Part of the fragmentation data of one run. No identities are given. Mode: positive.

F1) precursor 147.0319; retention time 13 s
84.0453	33
84.0816	100
85.0855	12

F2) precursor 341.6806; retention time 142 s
86.0987	22
93.0452	6
102.0546	5
110.0715	100
113.0746	5
116.0690	5
141.0632	9
141.0994	6
147.1117	6
165.1038	5
166.0575	5
181.1105	10
187.0777	5
207.0875	12
221.1070	8
235.0813	5
249.1011	7
250.0980	6
252.1133	8
253.0954	13
261.0999	10
267.1083	10
288.1117	14
298.1345	6
306.1210	17
307.0900	5
307.1215	5
324.1332	15

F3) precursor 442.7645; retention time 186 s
72.0823	4
107.0502	10
149.0609	5
205.1348	18
206.1187	100
207.1220	15
220.1345	8
276.2079	10
277.1925	13
294.2188	9
425.2442	8

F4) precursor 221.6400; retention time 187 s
77.0408	4
84.0804	5
107.0503	100
108.0555	8
121.0635	4
149.0614	4
161.0584	11
206.1179	27

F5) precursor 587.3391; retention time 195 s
86.0970	38
120.0784	8
129.1056	14
136.0741	8
137.0609	7
143.1182	8
147.0458	6
151.0402	12
157.0989	11
159.0968	9
167.0759	7
171.1154	9
177.0560	8
181.0509	100
182.0548	11
201.1230	29
203.0322	49
217.0856	6
229.1189	36
258.1528	8
270.1829	10
283.1720	10
286.1391	23
287.1470	7
342.2040	12
359.2285	9
365.0878	9
385.2073	21
393.0826	15
399.2170	12
400.2273	6
411.0888	43
411.1980	6
413.0737	14
470.2973	9
558.0220	8

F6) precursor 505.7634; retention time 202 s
120.0815	100
121.0851	11
129.1028	7
130.0863	4
147.1138	5
199.1094	10
215.1396	8
227.1045	5
249.1243	9
255.0661	80
256.0680	12
258.1458	7
267.1504	13
268.1528	4
276.1566	8
277.1211	5
373.2081	28
474.2513	5

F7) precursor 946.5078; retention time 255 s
141.0192	22
145.0497	4
149.1336	7
159.0293	10
163.0613	15
177.0410	8
177.1633	6
189.1652	6
201.1657	7
203.1800	6
205.1580	4
207.1757	5
215.1802	5
219.1756	10
233.1915	4
245.1908	6
381.3158	9
403.3354	10
409.3484	5
421.3479	82
422.3508	24
423.3608	12
439.3574	100
440.3618	29
441.3659	7
457.3692	22
458.3713	6
571.4000	9
597.3785	7
598.3804	4
615.3911	7

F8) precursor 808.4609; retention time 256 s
120.0804	19
177.0542	11
215.1399	100
219.1514	48
233.1636	16
235.1109	8
247.1441	78
248.1462	16
261.1618	12
284.1627	7
302.1713	41
330.1877	11
334.1769	8
348.1919	25
360.2282	47
361.2310	11
402.2403	10
429.2513	10
431.2313	9
439.3604	7
447.2614	15
448.2618	12
477.2462	10
481.2410	15
482.2423	7
495.2641	8
507.2974	14
508.2989	7
549.3082	10
562.3084	7
566.3331	10
567.3249	7
594.3298	37
595.3271	15
691.3762	6
808.4569	26

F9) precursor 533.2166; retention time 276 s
142.9396	100
144.9362	5
163.1463	4
173.1335	5
355.2617	4
357.2408	15
397.3121	4
413.2703	10
415.3233	13
417.2417	23
418.2378	7
447.2497	5
465.2579	5
531.2027	5
533.2167	15

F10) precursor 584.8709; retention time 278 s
72.0819	4
86.0983	10
137.0593	5
183.1503	14
185.1650	14
187.1084	100
188.1102	10
211.1450	16
213.1586	13
214.1663	7
261.1583	10
298.1724	7
324.2303	18
326.2426	10
330.1837	4
344.1788	4
348.1944	6
423.2988	6
427.1984	4
462.2042	8
463.2004	5
464.2245	9
465.2215	8
510.3257	5
536.3761	4
558.0129	6

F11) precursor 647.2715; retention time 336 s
207.1140	5
229.0955	4
255.1161	12
283.1061	7
286.1344	6
287.1350	6
299.1407	100
299.1941	4
300.1436	23
301.1157	9
327.1345	13
328.1358	4
329.1534	10
397.1787	5
411.1581	6
441.1709	7
443.1825	9
647.2668	24

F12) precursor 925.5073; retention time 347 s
127.0397	11
141.0189	14
145.0508	31
159.0303	5
163.0614	7
177.1644	7
189.1653	5
191.1802	6
201.1650	7
203.1803	9
205.1601	4
215.1808	4
217.1956	11
365.3211	6
405.3520	22
406.3560	9
423.3624	100
424.3662	31
425.3711	4
567.4039	7
581.3831	5
599.3940	7
922.0084	8

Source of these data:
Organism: Mus musculus
Instrument: maXis
Method: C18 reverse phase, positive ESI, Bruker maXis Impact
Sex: male
Time: day 11
Treatment: Salmonella infection
Health: unhealthy (Salmonella infected)
Extract: 50% methanol
Material: feces
Data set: SEED - Mouse Fecal Samples
